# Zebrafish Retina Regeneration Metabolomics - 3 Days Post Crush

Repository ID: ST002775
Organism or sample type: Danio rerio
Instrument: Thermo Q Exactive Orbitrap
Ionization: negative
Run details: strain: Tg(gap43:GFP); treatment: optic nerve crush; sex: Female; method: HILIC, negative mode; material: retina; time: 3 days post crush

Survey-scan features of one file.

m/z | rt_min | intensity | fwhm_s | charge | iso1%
242.873 | 1.28 | 5.5e4 | 20 | - | -
270.004 | 1.28 | 4.0e4 | 10 | - | -
190.861 | 1.30 | 4.2e4 | 17 | - | -
339.797 | 1.30 | 4.2e4 | 10 | - | -
149.060 | 1.30 | 4.2e4 | 34 | - | -
139.998 | 1.30 | 3.6e4 | 22 | - | -
145.076 | 1.30 | 3.3e4 | 10 | - | -
179.997 | 1.32 | 4.3e4 | 8 | - | -
197.154 | 1.34 | 4.7e4 | 29 | - | -
301.072 | 1.34 | 4.2e4 | 9 | - | -
170.939 | 1.35 | 3.8e4 | 14 | - | -
107.035 | 1.37 | 3.2e4 | 14 | - | -
202.906 | 1.39 | 9.1e4 | 42 | - | -
221.122 | 1.39 | 4.4e4 | 40 | - | -
148.095 | 1.39 | 3.7e4 | 17 | - | -
465.010 | 1.41 | 5.7e4 | 29 | - | -
167.836 | 1.41 | 5.3e4 | 43 | - | -
117.925 | 1.41 | 4.8e4 | 6 | - | -
113.035 | 1.41 | 4.7e4 | 7 | - | -
136.862 | 1.41 | 4.6e4 | 27 | - | -
146.982 | 1.41 | 3.5e4 | 9 | - | -
101.923 | 1.42 | 4.2e4 | 13 | - | -
161.935 | 1.44 | 4.5e4 | 31 | - | -
226.109 | 1.44 | 4.2e4 | 10 | - | -
199.911 | 1.44 | 3.8e4 | 22 | - | -
191.119 | 1.46 | 6.1e4 | 97 | - | -
110.975 | 1.46 | 3.8e4 | 26 | - | -
189.139 | 1.48 | 1.7e5 | 179 | - | -
121.040 | 1.48 | 6.3e4 | 24 | - | -
498.971 | 1.48 | 5.0e4 | 9 | - | -
97.977 | 1.48 | 4.7e4 | 13 | - | -
174.954 | 1.49 | 5.4e4 | 20 | - | -
168.999 | 1.49 | 4.5e4 | 9 | - | -
239.872 | 1.49 | 3.9e4 | 36 | - | -
158.893 | 1.49 | 3.6e4 | 4 | - | -
87.723 | 1.49 | 3.6e4 | 17 | - | -
208.098 | 1.49 | 3.6e4 | 13 | - | -
120.056 | 1.51 | 4.4e4 | 70 | - | -
136.016 | 1.53 | 5.0e4 | 10 | - | -
238.836 | 1.53 | 4.5e4 | 18 | - | -
218.858 | 1.53 | 4.4e4 | 14 | - | -
158.959 | 1.55 | 6.7e4 | 29 | - | -
116.920 | 1.56 | 1.3e5 | 15 | - | -
163.896 | 1.56 | 5.9e4 | 23 | - | -
174.954 | 1.56 | 4.2e4 | 12 | - | -
165.894 | 1.58 | 4.8e4 | 19 | - | -
228.945 | 1.58 | 3.9e4 | 10 | - | -
110.984 | 1.60 | 3.7e4 | 9 | - | -
175.087 | 1.62 | 4.3e4 | 42 | - | -
113.988 | 1.62 | 3.5e4 | 18 | - | -
207.946 | 1.62 | 3.4e4 | 7 | - | -
158.946 | 1.63 | 8.6e4 | 18 | - | -
163.949 | 1.63 | 4.2e4 | 79 | - | -
215.129 | 1.65 | 3.6e4 | 6 | - | -
166.993 | 1.67 | 4.6e4 | 22 | - | -
154.997 | 1.67 | 4.5e4 | 32 | - | -
170.939 | 1.67 | 3.7e4 | 27 | - | -
127.003 | 1.67 | 3.3e4 | 10 | - | -
193.098 | 1.69 | 1.6e5 | 187 | - | -
312.899 | 1.69 | 7.0e4 | 131 | - | -
228.205 | 1.69 | 5.5e4 | 21 | - | -
201.113 | 1.69 | 4.7e4 | 21 | - | -
203.904 | 1.69 | 4.6e4 | 28 | - | -
148.023 | 1.69 | 3.5e4 | 12 | - | -
257.984 | 1.70 | 4.8e4 | 111 | - | -
158.951 | 1.70 | 4.6e4 | 14 | - | -
164.895 | 1.70 | 3.4e4 | 10 | - | -
116.920 | 1.72 | 1.1e5 | 22 | - | -
168.986 | 1.72 | 4.8e4 | 61 | - | -
204.904 | 1.72 | 4.5e4 | 16 | - | -
130.095 | 1.72 | 4.3e4 | 12 | - | -
130.040 | 1.72 | 3.4e4 | 7 | - | -
190.861 | 1.74 | 4.5e4 | 24 | - | -
148.095 | 1.74 | 4.2e4 | 13 | - | -
183.102 | 1.74 | 4.1e4 | 39 | - | -
393.279 | 1.76 | 1.5e5 | 130 | - | -
116.042 | 1.76 | 5.6e4 | 18 | - | -
176.127 | 1.76 | 4.9e4 | 10 | - | -
110.984 | 1.76 | 3.6e4 | 16 | - | -
116.935 | 1.77 | 4.7e4 | 14 | - | -
350.851 | 1.77 | 4.7e4 | 20 | - | -
234.843 | 1.77 | 4.7e4 | 21 | - | -
164.839 | 1.77 | 4.4e4 | 9 | - | -
226.109 | 1.77 | 4.1e4 | 13 | - | -
123.055 | 1.77 | 4.0e4 | 18 | - | -
149.060 | 1.77 | 3.5e4 | 8 | - | -
290.884 | 1.79 | 5.7e4 | 16 | - | -
136.862 | 1.79 | 5.4e4 | 6 | - | -
175.001 | 1.79 | 4.2e4 | 22 | - | -
161.893 | 1.79 | 3.8e4 | 8 | - | -
190.861 | 1.81 | 5.4e4 | 7 | - | -
394.282 | 1.81 | 4.3e4 | 9 | - | -
215.129 | 1.81 | 4.1e4 | 9 | - | -
113.035 | 1.81 | 3.6e4 | 7 | - | -
138.970 | 1.83 | 4.8e4 | 28 | - | -
242.873 | 1.83 | 3.6e4 | 23 | - | -
99.044 | 1.84 | 5.5e4 | 36 | - | -
264.950 | 1.84 | 5.5e4 | 51 | - | -
203.155 | 1.84 | 5.2e4 | 171 | - | -
239.068 | 1.86 | 4.3e4 | 19 | - | -
143.964 | 1.86 | 4.3e4 | 12 | - | -
163.911 | 1.86 | 4.2e4 | 7 | - | -
498.971 | 1.86 | 3.6e4 | 9 | - | -
158.944 | 1.88 | 8.3e4 | 17 | - | -
136.016 | 1.88 | 4.5e4 | 21 | - | -
105.045 | 1.88 | 3.8e4 | 12 | - | -
205.160 | 1.88 | 3.8e4 | 9 | - | -
216.013 | 1.88 | 3.4e4 | 5 | - | -
167.835 | 1.89 | 4.9e4 | 15 | - | -
117.918 | 1.89 | 4.1e4 | 12 | - | -
202.906 | 1.91 | 1.2e5 | 7 | - | -
395.275 | 1.91 | 5.6e4 | 39 | - | -
158.925 | 1.93 | 7.4e4 | 32 | - | -
137.986 | 1.93 | 4.2e4 | 15 | - | -
141.055 | 1.95 | 4.1e4 | 20 | - | -
187.061 | 1.95 | 3.5e4 | 6 | - | -
145.013 | 1.95 | 3.4e4 | 14 | - | -
378.193 | 1.96 | 7.1e4 | 91 | - | -
116.947 | 1.96 | 7.0e4 | 88 | - | -
166.993 | 1.96 | 4.6e4 | 24 | - | -
289.993 | 1.98 | 1.8e5 | 162 | - | -
236.871 | 1.98 | 4.5e4 | 41 | - | -
206.155 | 1.98 | 4.3e4 | 26 | - | -
289.999 | 2.00 | 1.3e5 | 165 | - | -
100.003 | 2.00 | 6.0e4 | 40 | - | -
152.886 | 2.00 | 4.7e4 | 13 | - | -
98.948 | 2.00 | 4.6e4 | 9 | - | -
265.938 | 2.00 | 4.4e4 | 16 | - | -
201.113 | 2.00 | 4.2e4 | 5 | - | -
125.023 | 2.00 | 4.0e4 | 9 | - | -
163.896 | 2.00 | 3.9e4 | 8 | - | -
121.040 | 2.02 | 4.4e4 | 19 | - | -
191.007 | 2.02 | 3.9e4 | 10 | - | -
175.087 | 2.02 | 3.9e4 | 9 | - | -
116.914 | 2.03 | 1.0e5 | 44 | - | -
290.884 | 2.03 | 6.1e4 | 14 | - | -
174.040 | 2.03 | 4.5e4 | 13 | - | -
116.941 | 2.05 | 1.3e5 | 15 | - | -
158.959 | 2.05 | 1.1e5 | 37 | - | -
190.861 | 2.05 | 5.5e4 | 16 | - | -
116.079 | 2.05 | 5.4e4 | 29 | - | -
174.954 | 2.07 | 5.8e4 | 24 | - | -
119.985 | 2.07 | 5.0e4 | 44 | - | -
239.872 | 2.07 | 4.8e4 | 8 | - | -
87.727 | 2.07 | 3.8e4 | 16 | - | -
117.926 | 2.09 | 6.3e4 | 26 | - | -
167.836 | 2.09 | 5.9e4 | 10 | - | -
121.040 | 2.09 | 5.8e4 | 8 | - | -
176.932 | 2.09 | 5.4e4 | 38 | - | -
171.027 | 2.09 | 4.9e4 | 17 | - | -
297.154 | 2.09 | 4.6e4 | 18 | - | -
96.921 | 2.09 | 4.4e4 | 12 | - | -
379.253 | 2.10 | 1.4e5 | 84 | - | -
311.169 | 2.10 | 1.3e5 | 122 | - | -
367.892 | 2.10 | 6.8e4 | 86 | - | -
101.923 | 2.10 | 4.8e4 | 35 | - | -
215.877 | 2.10 | 4.7e4 | 70 | - | -
270.004 | 2.10 | 4.5e4 | 15 | - | -
110.975 | 2.10 | 4.5e4 | 22 | - | -
117.918 | 2.10 | 3.5e4 | 8 | - | -
199.911 | 2.12 | 5.8e4 | 35 | - | -
175.001 | 2.12 | 5.1e4 | 6 | - | -
116.042 | 2.12 | 5.0e4 | 17 | - | -
126.952 | 2.12 | 4.9e4 | 17 | - | -
116.940 | 2.14 | 7.7e4 | 12 | - | -
134.080 | 2.14 | 4.5e4 | 61 | - | -
218.895 | 2.16 | 6.5e4 | 107 | - | -
264.161 | 2.16 | 4.5e4 | 8 | - | -
249.150 | 2.19 | 5.7e4 | 21 | - | -
351.222 | 2.21 | 1.9e5 | 110 | - | -
290.969 | 2.21 | 1.1e5 | 85 | - | -
158.917 | 2.21 | 9.3e4 | 44 | - | -
156.912 | 2.21 | 5.9e4 | 37 | - | -
199.963 | 2.21 | 4.6e4 | 40 | - | -
154.998 | 2.21 | 4.6e4 | 22 | - | -
201.113 | 2.21 | 4.1e4 | 9 | - | -
352.214 | 2.23 | 1.5e5 | 132 | 1 | 24
175.937 | 2.23 | 4.3e4 | 8 | - | -
84.937 | 2.23 | 4.3e4 | 10 | - | -
220.147 | 2.23 | 3.9e4 | 6 | - | -
110.984 | 2.23 | 3.8e4 | 10 | - | -
221.122 | 2.24 | 5.2e4 | 29 | - | -
228.205 | 2.24 | 5.1e4 | 22 | - | -
176.082 | 2.24 | 4.7e4 | 43 | - | -
98.953 | 2.24 | 3.6e4 | 12 | - | -
121.040 | 2.26 | 1.1e5 | 6 | - | -
134.921 | 2.26 | 5.4e4 | 51 | - | -
235.828 | 2.26 | 3.8e4 | 17 | - | -
163.911 | 2.28 | 5.4e4 | 62 | - | -
158.952 | 2.28 | 5.3e4 | 17 | - | -
133.016 | 2.28 | 3.7e4 | 16 | - | -
297.154 | 2.30 | 4.7e4 | 26 | - | -
244.917 | 2.30 | 4.0e4 | 8 | - | -
217.880 | 2.30 | 3.8e4 | 8 | - | -
351.135 | 2.30 | 3.8e4 | 5 | - | -
256.870 | 2.31 | 2.0e5 | 64 | - | -
291.201 | 2.31 | 1.0e5 | 146 | - | -
202.906 | 2.31 | 9.7e4 | 31 | - | -
177.913 | 2.31 | 7.1e4 | 68 | - | -
90.009 | 2.31 | 6.7e4 | 86 | - | -
167.836 | 2.31 | 4.9e4 | 16 | - | -
131.019 | 2.31 | 4.8e4 | 20 | - | -
175.001 | 2.31 | 4.5e4 | 14 | - | -
356.172 | 2.33 | 9.7e4 | 86 | - | -
199.911 | 2.33 | 5.6e4 | 45 | - | -
213.150 | 2.33 | 5.1e4 | 26 | - | -
174.954 | 2.33 | 4.4e4 | 21 | - | -
226.109 | 2.35 | 5.4e4 | 8 | - | -
170.090 | 2.35 | 3.9e4 | 10 | - | -
98.953 | 2.35 | 3.3e4 | 5 | - | -
255.823 | 2.35 | 3.2e4 | 6 | - | -
260.863 | 2.37 | 1.0e5 | 43 | - | -
240.942 | 2.37 | 8.5e4 | 31 | - | -
264.161 | 2.37 | 4.7e4 | 14 | - | -
194.111 | 2.37 | 4.4e4 | 12 | - | -
136.014 | 2.37 | 4.4e4 | 50 | - | -
223.927 | 2.38 | 1.3e5 | 105 | - | -
166.014 | 2.38 | 7.9e4 | 25 | - | -
97.930 | 2.38 | 7.6e4 | 102 | - | -
243.010 | 2.38 | 6.3e4 | 101 | - | -
393.102 | 2.38 | 5.9e4 | 96 | - | -
122.024 | 2.38 | 4.9e4 | 17 | - | -
134.080 | 2.38 | 3.3e4 | 8 | - | -
130.928 | 2.40 | 8.8e4 | 82 | - | -
197.154 | 2.40 | 5.0e4 | 5 | - | -
164.895 | 2.40 | 4.2e4 | 16 | - | -
272.933 | 2.42 | 1.0e5 | 101 | - | -
221.082 | 2.42 | 6.3e4 | 44 | - | -
339.201 | 2.42 | 6.2e4 | 57 | - | -
465.010 | 2.42 | 6.0e4 | 111 | - | -
199.097 | 2.42 | 5.5e4 | 144 | - | -
340.868 | 2.44 | 2.5e5 | 54 | - | -
265.075 | 2.44 | 1.3e5 | 68 | - | -
242.870 | 2.44 | 9.9e4 | 60 | - | -
135.030 | 2.44 | 5.4e4 | 22 | - | -
411.113 | 2.44 | 4.7e4 | 22 | - | -
416.705 | 2.44 | 4.4e4 | 4 | - | -
164.839 | 2.44 | 4.3e4 | 27 | - | -
215.129 | 2.44 | 4.2e4 | 20 | - | -
175.934 | 2.45 | 1.9e5 | 108 | - | -
128.034 | 2.45 | 5.9e4 | 22 | - | -
207.946 | 2.45 | 3.9e4 | 10 | - | -
336.767 | 2.45 | 3.7e4 | 7 | - | -
272.821 | 2.47 | 8.4e4 | 76 | - | -
158.951 | 2.47 | 5.3e4 | 9 | - | -
171.027 | 2.47 | 4.6e4 | 18 | - | -
176.932 | 2.49 | 5.7e4 | 37 | - | -
249.150 | 2.49 | 5.4e4 | 52 | - | -
112.039 | 2.49 | 5.0e4 | 34 | - | -
198.931 | 2.51 | 1.7e5 | 86 | - | -
258.845 | 2.51 | 6.3e4 | 89 | - | -
172.106 | 2.51 | 4.7e4 | 10 | - | -
116.079 | 2.51 | 4.6e4 | 21 | - | -
125.023 | 2.51 | 3.3e4 | 10 | - | -
238.836 | 2.52 | 5.6e4 | 55 | - | -
170.996 | 2.52 | 4.0e4 | 13 | - | -
101.923 | 2.52 | 3.7e4 | 6 | - | -
116.945 | 2.54 | 7.5e4 | 17 | - | -
158.966 | 2.54 | 5.5e4 | 8 | - | -
149.060 | 2.54 | 4.6e4 | 23 | - | -
398.783 | 2.54 | 4.4e4 | 6 | - | -
116.946 | 2.56 | 5.4e4 | 17 | - | -
96.921 | 2.56 | 3.9e4 | 8 | - | -
99.044 | 2.58 | 4.4e4 | 37 | - | -
122.024 | 2.58 | 4.3e4 | 47 | - | -
117.918 | 2.58 | 4.1e4 | 9 | - | -
94.004 | 2.59 | 7.6e4 | 166 | - | -
314.785 | 2.59 | 6.7e4 | 52 | - | -
173.045 | 2.59 | 4.9e4 | 77 | - | -
342.799 | 2.59 | 4.7e4 | 17 | - | -
175.087 | 2.59 | 4.6e4 | 14 | - | -
217.880 | 2.59 | 4.1e4 | 7 | - | -
191.007 | 2.59 | 3.7e4 | 13 | - | -
338.762 | 2.61 | 2.2e5 | 61 | - | -
254.852 | 2.61 | 1.1e5 | 84 | - | -
299.858 | 2.61 | 1.0e5 | 53 | - | -
339.762 | 2.61 | 8.6e4 | 66 | - | -
158.912 | 2.61 | 5.6e4 | 13 | - | -
396.765 | 2.61 | 5.6e4 | 50 | - | -
191.119 | 2.61 | 5.2e4 | 73 | - | -
296.863 | 2.61 | 4.9e4 | 31 | - | -
283.894 | 2.61 | 4.9e4 | 13 | - | -
152.043 | 2.61 | 3.7e4 | 8 | - | -
199.851 | 2.63 | 1.8e5 | 103 | - | -
200.851 | 2.63 | 5.3e4 | 42 | - | -
378.754 | 2.63 | 4.2e4 | 15 | - | -
134.080 | 2.63 | 3.9e4 | 10 | - | -
290.946 | 2.63 | 3.3e4 | 9 | - | -
105.045 | 2.65 | 5.9e4 | 122 | - | -
341.868 | 2.65 | 5.4e4 | 64 | - | -
158.950 | 2.65 | 5.0e4 | 14 | - | -
199.929 | 2.65 | 4.5e4 | 15 | - | -
179.997 | 2.66 | 5.5e4 | 103 | - | -
190.861 | 2.66 | 5.5e4 | 31 | - | -
136.040 | 2.66 | 3.7e4 | 13 | - | -
251.149 | 2.66 | 3.5e4 | 12 | - | -
121.040 | 2.68 | 2.5e5 | 25 | - | -
172.939 | 2.68 | 9.6e4 | 74 | - | -
330.157 | 2.68 | 4.7e4 | 6 | - | -
190.973 | 2.68 | 3.9e4 | 13 | - | -
529.464 | 2.70 | 1.2e5 | 71 | - | -
152.886 | 2.70 | 7.2e4 | 53 | - | -
176.082 | 2.70 | 3.8e4 | 13 | - | -
317.780 | 2.71 | 1.2e5 | 46 | - | -
438.687 | 2.71 | 7.2e4 | 54 | - | -
119.985 | 2.71 | 6.1e4 | 79 | - | -
215.859 | 2.71 | 6.0e4 | 107 | - | -
136.862 | 2.71 | 5.4e4 | 29 | - | -
336.767 | 2.71 | 5.1e4 | 12 | - | -
68.994 | 2.71 | 4.4e4 | 18 | - | -
215.877 | 2.71 | 4.3e4 | 13 | - | -
148.095 | 2.71 | 4.1e4 | 14 | - | -
87.726 | 2.71 | 4.0e4 | 14 | - | -
101.923 | 2.71 | 3.9e4 | 16 | - | -
201.859 | 2.73 | 9.3e4 | 77 | - | -
134.035 | 2.73 | 7.5e4 | 147 | - | -
116.024 | 2.73 | 7.4e4 | 158 | - | -
416.705 | 2.73 | 4.9e4 | 29 | - | -
264.161 | 2.73 | 4.2e4 | 32 | - | -
158.956 | 2.73 | 3.9e4 | 13 | - | -
439.687 | 2.73 | 3.4e4 | 8 | - | -
121.040 | 2.75 | 2.3e5 | 4 | - | -
187.134 | 2.75 | 6.1e4 | 193 | - | -
168.030 | 2.75 | 4.8e4 | 18 | - | -
177.884 | 2.75 | 4.7e4 | 72 | - | -
197.154 | 2.75 | 4.1e4 | 16 | - | -
140.944 | 2.75 | 4.0e4 | 6 | - | -
179.844 | 2.75 | 3.6e4 | 8 | - | -
234.820 | 2.77 | 2.5e5 | 34 | - | -
158.942 | 2.77 | 2.5e5 | 9 | - | -
150.889 | 2.77 | 2.1e5 | 59 | - | -
158.945 | 2.77 | 1.1e5 | 42 | - | -
181.939 | 2.77 | 1.1e5 | 80 | - | -
236.817 | 2.77 | 8.6e4 | 35 | - | -
463.013 | 2.77 | 7.3e4 | 161 | - | -
235.820 | 2.77 | 6.2e4 | 27 | - | -
158.919 | 2.77 | 5.5e4 | 6 | - | -
530.467 | 2.77 | 4.8e4 | 53 | - | -
296.821 | 2.77 | 4.4e4 | 8 | - | -
133.040 | 2.77 | 4.3e4 | 70 | - | -
461.016 | 2.77 | 4.3e4 | 20 | - | -
257.820 | 2.77 | 3.9e4 | 15 | - | -
142.040 | 2.77 | 3.8e4 | 13 | - | -
418.327 | 2.78 | 2.0e5 | 111 | - | -
185.932 | 2.78 | 7.5e4 | 48 | - | -
124.003 | 2.78 | 4.5e4 | 47 | - | -
199.929 | 2.78 | 4.3e4 | 28 | - | -
146.045 | 2.78 | 4.3e4 | 10 | - | -
116.941 | 2.80 | 8.5e4 | 44 | - | -
498.971 | 2.80 | 4.8e4 | 25 | - | -
257.847 | 2.82 | 2.5e5 | 104 | - | -
341.825 | 2.82 | 6.2e4 | 57 | - | -
125.035 | 2.82 | 6.0e4 | 62 | - | -
235.828 | 2.82 | 4.2e4 | 29 | - | -
160.892 | 2.82 | 3.7e4 | 10 | - | -
123.055 | 2.84 | 7.2e4 | 63 | - | -
154.998 | 2.84 | 4.3e4 | 8 | - | -
170.939 | 2.84 | 3.6e4 | 9 | - | -
164.839 | 2.85 | 6.4e4 | 19 | - | -
219.852 | 2.85 | 4.0e4 | 14 | - | -
132.056 | 2.85 | 4.0e4 | 52 | - | -
139.050 | 2.85 | 3.2e4 | 7 | - | -
198.864 | 2.87 | 3.5e4 | 10 | - | -
166.050 | 2.87 | 3.3e4 | 6 | - | -
161.935 | 2.89 | 8.4e4 | 116 | - | -
316.803 | 2.89 | 3.6e4 | 29 | - | -
124.051 | 2.91 | 4.1e4 | 12 | - | -
411.113 | 2.91 | 3.7e4 | 14 | - | -
186.158 | 2.91 | 3.7e4 | 9 | - | -
134.921 | 2.91 | 3.4e4 | 15 | - | -
131.019 | 2.92 | 4.2e4 | 8 | - | -
135.030 | 2.94 | 1.7e5 | 5 | - | -
116.079 | 2.94 | 5.6e4 | 122 | - | -
162.019 | 2.94 | 4.5e4 | 59 | - | -
190.972 | 2.94 | 4.0e4 | 12 | - | -
330.157 | 2.94 | 2.9e4 | 7 | - | -
176.082 | 2.96 | 3.5e4 | 7 | - | -
158.090 | 2.96 | 3.2e4 | 8 | - | -
158.944 | 2.98 | 7.8e4 | 12 | - | -
117.926 | 2.98 | 4.8e4 | 34 | - | -
124.003 | 2.98 | 3.9e4 | 15 | - | -
146.053 | 2.98 | 3.4e4 | 13 | - | -
167.065 | 2.98 | 3.3e4 | 12 | - | -
314.806 | 2.99 | 1.0e5 | 82 | - | -
141.055 | 2.99 | 4.6e4 | 37 | - | -
171.831 | 2.99 | 3.9e4 | 26 | - | -
87.019 | 2.99 | 3.5e4 | 16 | - | -
372.764 | 2.99 | 3.4e4 | 14 | - | -
190.861 | 3.01 | 4.6e4 | 38 | - | -
315.894 | 3.01 | 3.1e4 | 10 | - | -
215.092 | 3.03 | 4.2e4 | 31 | - | -
125.023 | 3.03 | 3.7e4 | 16 | - | -
239.913 | 3.05 | 3.8e4 | 14 | - | -
158.959 | 3.06 | 3.3e4 | 8 | - | -
166.050 | 3.06 | 3.2e4 | 12 | - | -
232.846 | 3.08 | 1.0e5 | 113 | - | -
184.937 | 3.08 | 6.9e4 | 118 | - | -
135.056 | 3.08 | 3.7e4 | 14 | - | -
171.077 | 3.10 | 3.9e4 | 7 | - | -
172.106 | 3.10 | 3.3e4 | 18 | - | -
